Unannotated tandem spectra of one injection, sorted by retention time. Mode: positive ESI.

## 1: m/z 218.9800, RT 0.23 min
82.9448, 9; 83.9651, 8; 84.9597, 67; 102.9701, 10; 134.9988, 38
162.9940, 20; 172.9769, 14; 182.9615, 16; 190.9883, 188; 191.9899, 14
194.9725, 78; 195.9731, 11; 197.9422, 12; 200.9729, 165; 201.9746, 15
212.9839, 12; 218.9836, 999

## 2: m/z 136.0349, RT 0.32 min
56.9652, 92; 75.9354, 191; 76.9332, 245; 84.9598, 113; 93.9459, 98
94.9436, 52; 97.0077, 113; 99.0033, 140; 104.0086, 33; 113.0187, 306
116.9618, 88; 117.9588, 183; 122.0192, 999; 136.0350, 257

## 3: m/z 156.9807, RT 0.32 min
57.0339, 292; 72.9375, 137; 75.9356, 835; 76.9331, 377; 80.9452, 155
84.9598, 638; 93.9460, 466; 97.0071, 94; 106.9919, 109; 113.9635, 144
116.9618, 757; 116.9668, 507; 117.9592, 702; 125.0024, 181; 130.9819, 999
134.9724, 779; 135.9704, 109; 144.9977, 535

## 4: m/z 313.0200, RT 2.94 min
65.0391, 70; 93.0338, 149; 120.0441, 290; 130.0172, 162; 136.0393, 301
138.0550, 62; 148.0510, 221; 159.9643, 35; 161.9783, 34; 184.0063, 999
228.9289, 35; 293.0979, 34

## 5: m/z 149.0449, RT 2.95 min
71.9297, 238; 73.0935, 205; 89.9399, 886; 107.9504, 790; 121.0290, 219
125.9612, 507; 128.8973, 238; 130.0288, 999; 130.9664, 838; 131.0326, 229
149.0455, 859

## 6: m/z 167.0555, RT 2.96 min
84.9597, 999; 102.9702, 151; 149.0443, 54; 167.0553, 154

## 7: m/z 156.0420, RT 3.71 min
72.9373, 523; 73.9379, 42; 74.0967, 153; 74.9379, 19; 90.9477, 247
91.9478, 29; 108.9583, 24; 110.0597, 21; 112.0526, 30; 113.9636, 640
114.9660, 92; 115.9638, 122; 116.0016, 27; 130.0622, 144; 131.9741, 270
132.9751, 44; 133.9752, 70; 156.0420, 999

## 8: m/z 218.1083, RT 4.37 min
202.0769, 14; 203.0855, 282; 204.0886, 10; 218.1088, 999

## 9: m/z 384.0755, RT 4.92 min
65.9452, 51; 209.7782, 74; 298.0751, 85; 316.0853, 121; 328.0865, 111
346.0954, 109; 358.0318, 60; 384.0757, 999

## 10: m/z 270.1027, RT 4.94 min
184.1119, 97; 185.1156, 275; 212.1068, 92; 213.1102, 632; 214.1135, 110
241.1052, 65; 270.1024, 999

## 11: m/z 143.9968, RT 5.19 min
60.9580, 56; 62.9295, 140; 78.9972, 57; 84.9597, 539; 97.0076, 148
102.9700, 65; 103.9554, 93; 120.0235, 211; 120.9648, 51; 121.9660, 856
122.0191, 999

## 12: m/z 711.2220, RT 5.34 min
258.0800, 37; 276.0904, 57; 316.0854, 119; 370.0600, 64; 398.0907, 999
399.0943, 91; 416.1009, 215

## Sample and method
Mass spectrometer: Q Exactive
Sample: run type: standard; material: six sulfonamide standard mix; method: C18 reverse phase, positive mode, Q Exactive
Title: ONR Primary - Stool
Repository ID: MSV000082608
